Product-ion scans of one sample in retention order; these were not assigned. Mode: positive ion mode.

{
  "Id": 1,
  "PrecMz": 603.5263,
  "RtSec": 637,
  "data": [[279.0927, 60], [297.1794, 25], [325.1515, 100], [326.2066, 11], [343.1086, 19], [373.0642, 18], [472.2538, 16], [489.4742, 12], [490.2070, 96], [491.1371, 20], [547.0844, 7], [575.3106, 71], [576.2192, 39], [577.3179, 9]]
}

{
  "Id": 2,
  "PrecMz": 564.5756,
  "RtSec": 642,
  "data": [[233.0605, 6], [279.1438, 100], [280.1294, 14], [286.1158, 8], [304.1411, 12], [451.1731, 96], [452.1747, 24], [536.2731, 36], [537.2703, 13]]
}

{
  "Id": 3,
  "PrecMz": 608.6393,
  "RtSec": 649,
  "data": [[265.1304, 17], [279.1223, 100], [280.2026, 12], [295.1271, 9], [302.1744, 12], [330.1247, 8], [348.2554, 11], [495.1757, 60], [496.1441, 18], [530.2787, 94], [531.2723, 16], [580.3300, 24], [581.3431, 16], [589.2320, 13]]
}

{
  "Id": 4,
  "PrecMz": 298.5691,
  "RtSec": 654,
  "data": [[253.1786, 53], [279.1467, 100], [282.3342, 95]]
}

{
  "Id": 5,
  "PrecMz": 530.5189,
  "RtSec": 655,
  "data": [[233.1074, 9], [265.1038, 100], [266.1195, 18], [279.1314, 77], [280.0843, 11], [284.2060, 5], [368.2262, 5], [417.2357, 57], [418.1444, 11], [431.1074, 28], [432.1961, 6], [502.3279, 29], [503.3358, 7], [511.3368, 9]]
}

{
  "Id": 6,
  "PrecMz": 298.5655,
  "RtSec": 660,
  "data": [[133.9850, 6], [182.9903, 22], [205.0219, 100], [251.1153, 15], [268.3027, 25], [270.2404, 16], [279.0844, 46], [279.2771, 15], [280.2095, 48], [282.2101, 19]]
}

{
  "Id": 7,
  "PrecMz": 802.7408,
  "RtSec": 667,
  "data": [[234.0343, 5], [262.0922, 81], [263.0515, 6], [362.0838, 7], [416.1535, 14], [523.2238, 24], [540.7480, 12], [541.1238, 42], [542.0021, 5], [577.1945, 10], [623.2307, 7], [784.3217, 100], [785.0883, 8], [785.3358, 23]]
}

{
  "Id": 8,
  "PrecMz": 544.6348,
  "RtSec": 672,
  "data": [[233.1385, 9], [266.1519, 6], [279.1235, 100], [280.1411, 11], [284.2236, 4], [431.2123, 42], [431.9911, 4], [432.2337, 6], [516.3018, 24], [517.2471, 6]]
}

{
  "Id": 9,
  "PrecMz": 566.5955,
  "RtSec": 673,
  "data": [[188.0430, 12], [407.2351, 6], [453.2513, 100], [454.2134, 24], [455.2241, 4]]
}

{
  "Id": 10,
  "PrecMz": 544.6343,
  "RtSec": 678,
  "data": [[233.1188, 7], [279.1349, 100], [280.1178, 14], [431.2251, 31], [432.1339, 8], [516.3022, 15], [517.3535, 4]]
}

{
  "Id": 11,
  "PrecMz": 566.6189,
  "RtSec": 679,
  "data": [[188.0258, 13], [407.2151, 8], [453.2480, 100], [454.2598, 26], [455.2495, 7]]
}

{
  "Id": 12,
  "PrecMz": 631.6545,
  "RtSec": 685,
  "data": [[279.1351, 63], [325.1967, 42], [326.2164, 11], [353.1964, 100], [354.1866, 25], [371.1824, 24], [372.2160, 12], [500.2227, 20], [501.2425, 12], [518.1627, 100], [519.2581, 23], [603.3224, 94], [604.3167, 48], [605.3009, 12]]
}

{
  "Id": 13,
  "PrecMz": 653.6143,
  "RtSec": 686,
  "data": [[329.1260, 5], [375.1447, 16], [393.1765, 7], [494.2686, 10], [540.2466, 100], [541.1989, 43], [542.2666, 6]]
}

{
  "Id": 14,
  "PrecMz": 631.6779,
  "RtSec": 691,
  "data": [[279.1258, 63], [325.2017, 50], [326.2350, 10], [353.1831, 81], [354.1914, 23], [371.2055, 13], [372.2355, 8], [401.1768, 8], [500.2260, 14], [518.1826, 100], [519.2335, 23], [603.3170, 69], [604.2906, 30], [605.3308, 12]]
}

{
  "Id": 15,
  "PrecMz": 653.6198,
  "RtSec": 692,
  "data": [[329.1759, 9], [375.1502, 21], [393.0845, 5], [494.2656, 11], [495.2496, 7], [540.2157, 100], [541.2220, 36], [542.2213, 7], [609.4289, 5]]
}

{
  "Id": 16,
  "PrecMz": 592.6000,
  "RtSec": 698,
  "data": [[233.0680, 11], [279.1302, 85], [280.1130, 16], [286.1953, 7], [314.1385, 7], [332.1550, 15], [333.1333, 5], [479.1960, 100], [479.9296, 6], [480.2087, 21], [564.2954, 39], [565.3268, 13]]
}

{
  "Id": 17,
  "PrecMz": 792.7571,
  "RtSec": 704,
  "data": [[266.0601, 12], [298.0920, 9], [370.1235, 30], [384.1200, 41], [385.1542, 16], [531.2058, 78], [532.1935, 28], [545.2025, 11], [559.1593, 76], [560.1733, 21], [631.2130, 100], [632.2097, 36], [645.2299, 45], [646.2180, 12]]
}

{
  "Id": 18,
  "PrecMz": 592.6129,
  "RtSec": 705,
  "data": [[279.1390, 100], [280.1774, 16], [286.1530, 5], [304.1158, 4], [314.1216, 7], [332.2015, 15], [333.1678, 10], [478.2063, 7], [479.2153, 78], [480.2560, 29], [564.3199, 54], [565.2880, 16], [574.2957, 5]]
}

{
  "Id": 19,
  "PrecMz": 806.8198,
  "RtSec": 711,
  "data": [[266.0601, 11], [384.1408, 79], [385.1837, 20], [402.1325, 7], [545.1859, 29], [546.2280, 13], [645.2584, 100], [646.2309, 29], [647.2586, 6]]
}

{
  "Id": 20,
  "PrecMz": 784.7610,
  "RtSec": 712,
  "data": [[234.0814, 11], [244.0919, 51], [245.0857, 8], [262.0823, 100], [280.0840, 7], [362.1249, 8], [362.2972, 6], [523.2233, 38], [524.2598, 6], [540.8757, 10], [541.1986, 9], [623.2375, 12], [756.1655, 7], [757.3458, 7]]
}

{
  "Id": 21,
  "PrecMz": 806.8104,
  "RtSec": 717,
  "data": [[266.0751, 10], [284.1425, 6], [384.1701, 76], [385.1567, 22], [402.1976, 5], [545.2264, 36], [546.1739, 10], [645.2641, 100], [646.2260, 33], [647.2713, 5]]
}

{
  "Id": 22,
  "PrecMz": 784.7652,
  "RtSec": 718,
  "data": [[234.0743, 9], [244.1252, 47], [245.0985, 10], [262.1186, 100], [263.1378, 10], [362.1080, 14], [495.1141, 9], [523.2196, 28], [524.1971, 6], [541.2021, 16], [623.2549, 13], [624.2028, 5], [756.3437, 7], [757.1961, 5]]
}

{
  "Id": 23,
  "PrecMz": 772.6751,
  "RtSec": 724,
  "data": [[266.0543, 11], [350.1704, 30], [384.1476, 86], [385.1365, 24], [386.0869, 7], [402.1483, 8], [511.2602, 36], [512.2190, 11], [545.1842, 17], [546.1910, 8], [611.2463, 100], [612.2540, 25], [645.2183, 49], [646.2477, 13]]
}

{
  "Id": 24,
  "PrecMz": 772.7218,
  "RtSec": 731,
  "data": [[266.0630, 10], [350.1524, 34], [351.1766, 9], [384.1354, 77], [385.1432, 18], [402.1899, 7], [511.2129, 36], [512.1715, 6], [545.2388, 16], [546.1692, 6], [611.2480, 100], [612.2399, 24], [645.2431, 42], [646.2278, 17]]
}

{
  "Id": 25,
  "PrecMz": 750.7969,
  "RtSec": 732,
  "data": [[210.1421, 37], [228.1632, 16], [244.0759, 92], [245.0391, 8], [262.0840, 100], [263.1019, 13], [362.1563, 9], [489.2093, 25], [494.9798, 7], [507.0534, 16], [523.2192, 14], [722.3768, 14], [723.4038, 10], [732.4709, 9]]
}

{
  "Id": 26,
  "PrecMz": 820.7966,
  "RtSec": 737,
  "data": [[266.0961, 6], [280.1340, 4], [384.1254, 26], [385.1152, 6], [398.1444, 55], [399.1274, 17], [545.2133, 13], [559.2272, 24], [560.2075, 7], [659.2694, 100], [660.2167, 30], [661.2881, 6]]
}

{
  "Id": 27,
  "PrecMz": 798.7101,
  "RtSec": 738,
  "data": [[244.0747, 87], [245.0891, 14], [258.1224, 86], [262.0992, 100], [263.0944, 11], [276.1218, 70], [376.2094, 14], [509.0181, 12], [523.1719, 10], [537.1985, 49], [538.2093, 9], [555.2514, 16], [637.2122, 12], [770.3156, 22]]
}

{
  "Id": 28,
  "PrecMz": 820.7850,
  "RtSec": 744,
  "data": [[266.0622, 8], [280.0799, 5], [384.1235, 28], [385.1690, 5], [398.1857, 61], [399.1694, 14], [416.2178, 5], [545.2108, 13], [546.2032, 4], [559.1808, 19], [560.2463, 4], [659.2842, 100], [660.2660, 36], [661.2976, 8]]
}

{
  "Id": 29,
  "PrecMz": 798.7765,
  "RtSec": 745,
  "data": [[244.1032, 89], [258.1120, 66], [262.1055, 100], [263.1039, 14], [276.1388, 81], [277.0835, 16], [376.1043, 22], [523.2163, 16], [537.1516, 23], [555.2166, 27], [571.3100, 21], [588.3247, 56], [589.3761, 16], [671.4063, 16]]
}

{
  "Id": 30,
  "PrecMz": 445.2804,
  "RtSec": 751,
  "data": [[186.1552, 8], [187.2021, 11], [285.1958, 13], [301.2609, 11], [303.1489, 15], [321.1879, 17], [383.2917, 9], [385.2713, 13], [409.2632, 23], [410.3040, 7], [425.2491, 15], [426.3051, 13], [427.2622, 100], [428.2781, 15]]
}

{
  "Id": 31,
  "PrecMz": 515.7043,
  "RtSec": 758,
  "data": [[350.2241, 100], [350.7267, 27], [351.2401, 10], [395.2798, 20], [435.2682, 5]]
}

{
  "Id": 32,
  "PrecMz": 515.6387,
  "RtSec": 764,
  "data": [[258.1339, 38], [259.1541, 9], [279.1162, 16], [350.2177, 100], [350.7425, 42], [395.2940, 53], [415.3135, 10], [435.2517, 44], [436.2133, 11], [457.3404, 16], [458.3674, 8], [496.3652, 21], [497.3235, 9], [499.4232, 9]]
}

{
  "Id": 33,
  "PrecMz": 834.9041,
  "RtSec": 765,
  "data": [[280.1058, 9], [398.1464, 56], [399.1480, 10], [412.1663, 31], [413.1892, 9], [559.2213, 28], [560.1858, 6], [573.2144, 13], [673.2677, 100], [674.3311, 32], [675.1788, 5], [798.4073, 6], [814.4235, 5], [816.5562, 6]]
}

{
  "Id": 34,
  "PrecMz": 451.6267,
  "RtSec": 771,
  "data": [[148.9844, 19], [247.9594, 16], [323.2174, 21], [324.2735, 14], [325.2357, 42], [375.2232, 19], [377.3448, 20], [407.2124, 14], [413.2672, 22], [431.2601, 28], [432.1458, 22], [433.2307, 17], [434.1764, 25], [435.2967, 100]]
}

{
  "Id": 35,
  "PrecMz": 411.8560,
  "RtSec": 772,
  "data": [[241.1697, 9], [269.1475, 13], [283.2161, 13], [285.1851, 12], [287.1422, 15], [309.2064, 8], [323.2071, 9], [341.2407, 11], [365.3184, 18], [375.2967, 17], [383.2886, 35], [384.3228, 8], [393.2822, 100], [394.2483, 24]]
}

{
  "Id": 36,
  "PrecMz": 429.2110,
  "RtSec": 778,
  "data": [[269.1812, 7], [285.1539, 9], [287.1567, 7], [315.1962, 15], [365.3196, 8], [383.3021, 29], [384.2908, 7], [391.2643, 8], [393.2795, 43], [394.2887, 12], [409.2831, 39], [410.2719, 14], [411.2642, 100], [412.2913, 17]]
}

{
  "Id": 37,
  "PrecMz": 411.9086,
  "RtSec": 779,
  "data": [[245.0451, 7], [269.1657, 12], [283.1812, 11], [285.1666, 16], [287.1248, 8], [327.1844, 8], [341.1699, 10], [375.2797, 9], [383.3059, 20], [384.3192, 7], [392.2601, 11], [393.2953, 100], [394.3716, 47], [395.2438, 7]]
}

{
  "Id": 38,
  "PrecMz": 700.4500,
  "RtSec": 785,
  "data": [[274.0787, 50], [391.2565, 28], [393.2787, 40], [409.2375, 48], [410.2936, 18], [421.3271, 42], [427.2865, 22], [442.2985, 17], [584.2546, 42], [585.2201, 18], [594.4208, 34], [680.5274, 23], [682.3151, 100], [683.4384, 52]]
}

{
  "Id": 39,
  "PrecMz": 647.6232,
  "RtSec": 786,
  "data": [[371.3521, 23], [385.1777, 15], [441.2949, 34], [442.2525, 21], [502.3291, 14], [520.4338, 19], [527.3209, 39], [528.2952, 22], [598.3151, 19], [611.4092, 65], [612.4140, 14], [628.3373, 100], [629.3627, 45], [630.4864, 15]]
}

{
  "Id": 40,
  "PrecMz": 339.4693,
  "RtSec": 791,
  "data": [[143.1450, 4], [149.1092, 4], [185.1660, 5], [199.1010, 6], [213.1423, 10], [223.1875, 5], [227.1979, 6], [237.1651, 5], [255.1523, 7], [269.2051, 5], [303.2299, 23], [304.2868, 7], [321.2763, 100], [322.2751, 20]]
}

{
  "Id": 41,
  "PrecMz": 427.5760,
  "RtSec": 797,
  "data": [[173.0980, 35], [191.0623, 63], [213.1037, 20], [239.0975, 33], [257.1389, 20], [267.1175, 100], [268.1276, 21], [285.1469, 41], [303.1627, 21], [363.2213, 22], [381.2715, 55], [382.2866, 21], [399.2533, 47], [409.2635, 79]]
}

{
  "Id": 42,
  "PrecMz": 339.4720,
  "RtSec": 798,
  "data": [[113.1233, 18], [153.0211, 15], [205.0860, 22], [223.1843, 15], [227.0809, 36], [228.1381, 18], [241.0282, 26], [255.1291, 20], [279.1351, 38], [297.9595, 16], [303.2285, 25], [321.2949, 100], [322.3599, 31], [324.0844, 18]]
}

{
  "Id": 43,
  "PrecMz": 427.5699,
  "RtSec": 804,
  "data": [[173.0185, 7], [190.9836, 11], [239.0914, 9], [243.1198, 8], [267.1381, 30], [285.1279, 13], [381.2943, 20], [382.2969, 7], [391.1797, 11], [399.3536, 8], [408.2771, 12], [409.2671, 100], [410.2935, 34], [411.2043, 6]]
}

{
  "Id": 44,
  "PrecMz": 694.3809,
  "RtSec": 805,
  "data": [[209.0490, 50], [210.0370, 6], [377.2841, 100], [378.3070, 34], [393.2839, 20], [411.3136, 27], [485.3264, 6], [485.8438, 10], [486.2084, 25], [487.2434, 9], [611.3627, 10], [612.4507, 8]]
}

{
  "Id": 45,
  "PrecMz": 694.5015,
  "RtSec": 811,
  "data": [[209.0952, 26], [375.2293, 13], [377.2799, 79], [378.3003, 28], [393.3457, 29], [411.3082, 47], [485.6760, 13], [486.2753, 41], [611.3669, 100], [612.4437, 56], [659.2896, 13], [675.3548, 17], [676.4995, 14], [678.3802, 14]]
}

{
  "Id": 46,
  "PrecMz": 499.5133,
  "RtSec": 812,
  "data": [[367.2987, 25], [425.3419, 27], [437.2849, 26], [441.2257, 29], [453.3026, 26], [454.2684, 32], [458.3465, 33], [463.3070, 28], [465.2598, 61], [468.3715, 51], [480.3226, 83], [481.2816, 100], [482.3101, 90], [483.2714, 70]]
}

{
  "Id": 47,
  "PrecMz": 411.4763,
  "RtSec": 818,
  "data": [[211.1212, 13], [241.2125, 16], [251.1210, 17], [267.1660, 29], [269.1589, 34], [285.1506, 26], [287.1456, 22], [327.2090, 16], [341.2024, 21], [365.3576, 15], [375.2960, 27], [383.2905, 36], [393.2670, 100], [394.3237, 20]]
}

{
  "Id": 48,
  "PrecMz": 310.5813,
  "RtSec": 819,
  "data": [[109.0808, 33], [163.1014, 21], [170.1772, 10], [177.1520, 9], [178.9966, 11], [205.1210, 14], [226.1853, 15], [247.2353, 11], [275.2454, 100], [276.2421, 9], [291.1518, 25], [293.2626, 72], [294.2289, 11], [308.1469, 10]]
}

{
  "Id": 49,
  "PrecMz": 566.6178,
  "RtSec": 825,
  "data": [[341.2999, 67], [342.2593, 21], [359.2635, 5], [385.7474, 6], [386.7811, 4], [387.2497, 100], [387.7110, 44], [388.1882, 34], [388.7103, 9], [389.1562, 4], [415.1946, 6], [433.2966, 4], [507.2256, 8]]
}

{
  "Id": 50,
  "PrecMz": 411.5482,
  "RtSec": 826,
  "data": [[121.0896, 25], [173.0612, 49], [189.1106, 21], [191.0352, 28], [241.1606, 29], [251.1594, 35], [267.2282, 27], [269.1185, 74], [285.1677, 80], [287.1396, 44], [341.1689, 34], [353.2676, 47], [393.2634, 99], [395.2662, 100]]
}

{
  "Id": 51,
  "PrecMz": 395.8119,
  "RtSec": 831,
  "data": [[241.1272, 8], [251.1636, 31], [253.1786, 8], [269.1998, 42], [271.1747, 16], [283.2652, 8], [293.2032, 44], [307.1935, 20], [311.1880, 100], [312.1985, 23], [325.2376, 23], [337.2869, 9], [377.2697, 93], [378.2788, 25]]
}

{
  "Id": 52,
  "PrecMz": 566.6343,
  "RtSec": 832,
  "data": [[313.2151, 12], [327.1457, 15], [341.2662, 67], [342.3315, 14], [387.1803, 67], [387.6688, 41], [388.2176, 52], [453.2490, 35], [454.2952, 15], [547.3662, 46], [548.2851, 18], [550.3509, 13], [550.9874, 20], [551.3673, 100]]
}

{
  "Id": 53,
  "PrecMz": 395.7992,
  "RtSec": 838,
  "data": [[241.1053, 10], [251.1578, 38], [253.2082, 13], [269.1584, 31], [271.1862, 12], [283.2075, 9], [293.1921, 32], [294.1524, 12], [307.2252, 19], [311.1879, 100], [312.1447, 17], [325.2065, 13], [377.2946, 86], [378.2611, 26]]
}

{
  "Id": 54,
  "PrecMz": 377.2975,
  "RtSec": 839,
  "data": [[151.0947, 21], [157.0750, 78], [159.1322, 100], [171.0510, 79], [185.0969, 22], [197.0589, 35], [199.0871, 21], [211.1653, 20], [223.0994, 19], [249.1349, 50], [251.1353, 55], [253.1457, 51], [293.1423, 84], [307.1657, 30]]
}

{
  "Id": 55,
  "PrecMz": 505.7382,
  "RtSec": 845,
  "data": [[268.3342, 5], [364.3031, 11], [381.3343, 5], [407.2094, 4], [420.2094, 7], [433.9580, 11], [457.1329, 9], [477.2406, 5], [487.3206, 100], [488.0812, 16], [488.3504, 26], [494.2410, 6], [502.3049, 5]]
}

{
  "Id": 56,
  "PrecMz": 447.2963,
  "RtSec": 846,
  "data": [[343.2778, 10], [393.2786, 33], [394.3089, 8], [410.3133, 7], [411.3947, 36], [412.4133, 11], [427.2925, 4], [429.4125, 100], [430.3521, 34]]
}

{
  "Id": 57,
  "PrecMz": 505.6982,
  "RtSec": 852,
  "data": [[195.0278, 24], [265.1782, 46], [300.1782, 26], [327.2409, 29], [349.2302, 25], [381.1472, 34], [435.3032, 29], [447.2480, 33], [456.3657, 32], [486.3797, 33], [487.3846, 100], [488.3435, 55], [488.7034, 26], [489.3377, 36]]
}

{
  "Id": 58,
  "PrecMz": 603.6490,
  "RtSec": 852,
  "data": [[445.2265, 33], [453.3340, 24], [461.3124, 20], [465.3001, 39], [471.4167, 40], [557.3381, 32], [567.4183, 28], [569.3619, 25], [575.2269, 24], [575.4297, 38], [576.3218, 34], [585.3384, 100], [586.3945, 65], [587.3602, 65]]
}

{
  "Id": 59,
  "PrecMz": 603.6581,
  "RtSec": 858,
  "data": [[209.0657, 13], [421.3513, 13], [433.2314, 12], [465.3127, 96], [466.2948, 34], [539.3726, 11], [557.4484, 44], [558.3856, 30], [559.3945, 11], [567.3416, 12], [575.4035, 39], [576.4259, 12], [585.3436, 100], [586.3588, 29]]
}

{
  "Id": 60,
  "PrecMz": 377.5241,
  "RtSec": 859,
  "data": [[155.0583, 11], [183.0846, 18], [195.1190, 9], [209.0740, 11], [227.1438, 11], [251.1402, 50], [253.1743, 27], [265.2150, 11], [269.1196, 11], [283.2362, 21], [293.1808, 100], [294.1299, 14], [297.1981, 15], [307.1479, 26]]
}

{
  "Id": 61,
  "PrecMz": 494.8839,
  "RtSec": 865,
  "data": [[270.3079, 100], [271.3322, 23], [298.3006, 14]]
}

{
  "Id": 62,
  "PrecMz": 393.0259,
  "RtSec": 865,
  "data": [[112.9926, 8], [148.9901, 100], [150.0587, 9], [167.0135, 22], [260.8273, 12], [279.0168, 44], [280.0681, 11], [281.1404, 5], [291.1833, 4], [375.3282, 11]]
}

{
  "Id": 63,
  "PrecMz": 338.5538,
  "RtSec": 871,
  "data": [[111.1429, 6], [121.0955, 9], [128.1235, 6], [135.1422, 16], [149.0755, 13], [163.1405, 10], [198.1665, 8], [219.1275, 7], [240.1832, 7], [247.2228, 8], [303.2626, 100], [304.2770, 25], [321.2306, 81], [322.3079, 21]]
}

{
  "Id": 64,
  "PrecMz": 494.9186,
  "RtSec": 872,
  "data": [[242.2861, 16], [270.2731, 100], [271.3282, 15], [298.2261, 14], [299.3187, 7], [365.3024, 8], [435.3194, 8], [443.3866, 14], [461.3120, 21], [475.4683, 8], [477.0737, 8], [477.3979, 41], [478.4255, 17], [479.3953, 8]]
}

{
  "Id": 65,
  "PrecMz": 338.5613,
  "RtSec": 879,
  "data": [[109.0994, 6], [123.0934, 6], [135.1033, 9], [149.1208, 8], [163.0516, 7], [191.1832, 6], [205.1144, 6], [240.1983, 6], [247.2551, 7], [268.2838, 6], [303.2593, 96], [304.2446, 21], [321.2678, 100], [322.3143, 24]]
}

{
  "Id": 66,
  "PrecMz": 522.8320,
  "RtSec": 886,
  "data": [[268.3051, 5], [270.2856, 91], [298.3317, 100], [304.2719, 5], [490.3214, 9], [505.2215, 4]]
}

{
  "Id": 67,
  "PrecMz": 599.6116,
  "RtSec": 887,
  "data": [[312.2238, 9], [313.1784, 26], [329.1313, 14], [371.2198, 57], [372.2872, 8], [399.2177, 14], [475.2568, 10], [543.3727, 8], [555.2125, 8], [566.3982, 35], [567.4049, 17], [580.3562, 100], [581.4392, 35], [582.5696, 18]]
}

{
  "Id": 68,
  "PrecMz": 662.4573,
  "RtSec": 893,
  "data": [[209.0485, 99], [210.0131, 7], [253.0975, 14], [283.2762, 8], [284.0851, 19], [378.3721, 6], [379.2941, 100], [380.2639, 27], [587.3920, 6], [588.3854, 7], [617.3657, 6], [630.3427, 6], [645.3661, 6], [660.3741, 11]]
}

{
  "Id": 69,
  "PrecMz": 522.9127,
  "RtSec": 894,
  "data": [[180.1931, 8], [298.3355, 100], [299.2524, 14], [361.4054, 7], [405.1827, 6], [411.1596, 8], [443.4174, 13], [449.0788, 6], [461.2662, 11], [463.2328, 8], [477.4266, 6], [503.3813, 16], [504.4510, 13], [505.3769, 28]]
}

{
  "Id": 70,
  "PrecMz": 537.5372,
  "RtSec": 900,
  "data": [[197.0607, 15], [213.0860, 5], [255.1116, 100], [256.1056, 17]]
}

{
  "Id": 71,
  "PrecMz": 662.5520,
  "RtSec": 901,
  "data": [[209.0497, 20], [379.2771, 20], [380.2601, 10], [489.3854, 8], [551.2997, 5], [628.3499, 100], [629.3589, 47], [630.3036, 7], [657.4453, 8]]
}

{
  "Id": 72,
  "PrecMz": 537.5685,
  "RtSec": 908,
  "data": [[197.0620, 13], [213.0677, 11], [255.1139, 100], [256.1597, 8], [281.0424, 6], [300.0668, 5], [425.2285, 7], [426.2693, 7]]
}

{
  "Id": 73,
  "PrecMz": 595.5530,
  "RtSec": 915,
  "data": [[255.1263, 31], [256.1184, 4], [271.0914, 22], [313.1503, 100], [314.1617, 14]]
}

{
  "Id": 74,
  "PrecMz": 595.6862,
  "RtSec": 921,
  "data": [[255.0898, 30], [271.0994, 17], [313.1424, 100], [314.1559, 12]]
}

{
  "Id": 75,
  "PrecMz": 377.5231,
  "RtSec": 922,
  "data": [[183.0844, 15], [197.0838, 9], [213.1241, 10], [227.1398, 9], [237.1362, 8], [251.1539, 41], [252.1591, 13], [253.1781, 29], [269.2045, 12], [283.2181, 15], [293.1539, 100], [294.1710, 22], [297.2105, 14], [307.2169, 22]]
}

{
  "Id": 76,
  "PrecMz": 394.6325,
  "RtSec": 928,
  "data": [[134.1044, 100], [135.1120, 8], [282.1818, 9], [308.2131, 4], [322.2576, 29], [323.2116, 37], [324.2220, 7]]
}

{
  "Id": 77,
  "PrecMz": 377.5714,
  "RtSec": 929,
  "data": [[157.1167, 8], [183.0623, 12], [225.1608, 8], [251.1610, 41], [252.2025, 9], [253.1662, 27], [269.1802, 11], [283.2393, 14], [293.1918, 100], [294.2075, 16], [297.2173, 16], [307.1864, 22], [321.2275, 9], [335.2235, 11]]
}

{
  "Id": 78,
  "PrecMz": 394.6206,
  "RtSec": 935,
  "data": [[134.0717, 100], [135.0446, 13], [268.1600, 9], [269.1818, 7], [282.2032, 10], [308.2176, 5], [322.1820, 26], [323.2453, 55], [324.2706, 6], [337.1769, 4]]
}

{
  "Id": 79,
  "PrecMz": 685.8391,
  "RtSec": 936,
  "data": [[300.2717, 22], [371.8665, 8], [405.1709, 8], [428.3270, 43], [430.9597, 8], [493.4297, 9], [506.4293, 23], [515.3218, 100], [547.4589, 5], [649.4594, 18], [666.4595, 14], [666.9632, 5], [678.4902, 7], [683.3346, 6]]
}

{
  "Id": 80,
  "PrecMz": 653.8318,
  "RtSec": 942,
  "data": [[271.1635, 8], [313.1552, 36], [314.1852, 6], [329.1675, 22], [371.1951, 100], [372.1716, 17]]
}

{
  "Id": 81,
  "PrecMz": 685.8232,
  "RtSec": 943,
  "data": [[371.1968, 39], [381.2418, 32], [387.2169, 41], [429.2600, 100], [442.3967, 32], [465.1158, 41], [509.2720, 35], [515.3447, 49], [525.3657, 55], [603.3692, 43], [613.4839, 34], [626.8032, 59], [663.7721, 47], [681.4288, 81]]
}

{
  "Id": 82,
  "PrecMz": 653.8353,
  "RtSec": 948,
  "data": [[271.1199, 11], [313.1831, 31], [314.2552, 4], [329.1701, 22], [330.2037, 5], [371.2280, 100], [372.2209, 14], [373.1893, 4]]
}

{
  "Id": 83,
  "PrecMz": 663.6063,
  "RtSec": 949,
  "data": [[489.3260, 5], [495.2521, 22], [496.2420, 19], [551.2832, 93], [552.3193, 27], [553.2477, 5], [607.3149, 100], [608.2640, 23]]
}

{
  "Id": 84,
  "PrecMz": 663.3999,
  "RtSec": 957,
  "data": [[209.0504, 6], [297.2763, 30], [336.1116, 10], [379.2760, 7], [405.1818, 6], [489.3388, 23], [490.2619, 8], [495.2372, 34], [496.2388, 17], [549.3047, 21], [551.3002, 100], [552.2902, 31], [607.2733, 82], [608.3234, 28]]
}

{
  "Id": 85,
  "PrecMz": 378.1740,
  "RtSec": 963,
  "data": [[157.0524, 33], [159.1381, 32], [171.1044, 31], [183.1051, 20], [197.1021, 20], [239.1337, 19], [251.1722, 44], [253.1733, 98], [283.2341, 32], [293.1615, 100], [295.2095, 33], [297.1977, 24], [307.2275, 25], [309.2223, 42]]
}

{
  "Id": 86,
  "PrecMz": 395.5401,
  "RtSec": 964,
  "data": [[251.1560, 27], [253.1759, 11], [269.1754, 43], [271.1741, 17], [283.1306, 11], [293.2015, 39], [294.2301, 10], [297.1420, 10], [307.1962, 28], [311.2222, 94], [312.2034, 21], [325.1870, 14], [377.2808, 100], [378.2895, 23]]
}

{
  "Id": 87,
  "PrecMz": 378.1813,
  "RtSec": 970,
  "data": [[157.0711, 41], [159.1102, 44], [171.0487, 67], [185.1261, 42], [197.1114, 30], [199.1152, 29], [251.1269, 50], [253.1549, 89], [283.1883, 22], [293.1538, 100], [294.1666, 24], [295.1673, 49], [307.1762, 22], [309.1987, 43]]
}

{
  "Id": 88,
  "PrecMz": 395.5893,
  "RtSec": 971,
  "data": [[134.0927, 82], [241.1341, 11], [251.1370, 21], [269.1514, 31], [282.1801, 17], [283.2017, 12], [293.1653, 31], [307.1631, 19], [311.2155, 100], [312.1740, 21], [323.2349, 36], [325.2016, 19], [377.2932, 94], [378.2649, 16]]
}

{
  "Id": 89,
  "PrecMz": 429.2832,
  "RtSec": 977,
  "data": [[163.0625, 34], [165.0626, 100], [188.9857, 13], [217.1136, 16], [267.1641, 12], [287.1268, 12], [303.1245, 17], [353.3337, 14], [392.2079, 18], [401.2543, 22], [409.3235, 22], [410.3224, 42], [411.2176, 42], [412.2945, 39]]
}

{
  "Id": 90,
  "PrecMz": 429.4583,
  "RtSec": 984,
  "data": [[165.1312, 20], [267.1133, 24], [285.1326, 21], [296.0244, 20], [300.9754, 38], [311.3335, 20], [315.3140, 25], [382.2382, 21], [392.3121, 34], [393.2307, 29], [409.3010, 64], [410.3200, 85], [411.2905, 100], [412.3195, 22]]
}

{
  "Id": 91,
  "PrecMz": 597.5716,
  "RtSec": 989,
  "data": [[213.0586, 6], [255.1528, 23], [271.1188, 14], [313.1602, 100], [314.1540, 12], [578.5392, 4], [580.3364, 40]]
}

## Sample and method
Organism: Fungi
MS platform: amaZon X
Study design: Crude extracts of many fungal strains isolated from plant root endosphere were profiled by UPLC-ESI-MS/MS for chemotaxonomy. Each run is a different strain in pure culture.
Preparation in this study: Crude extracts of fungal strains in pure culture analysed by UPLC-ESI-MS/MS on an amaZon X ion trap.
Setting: root endosphere isolate
Method: UPLC-ESI-MS/MS, amaZon X
Material: crude extract of pure fungal culture
Project: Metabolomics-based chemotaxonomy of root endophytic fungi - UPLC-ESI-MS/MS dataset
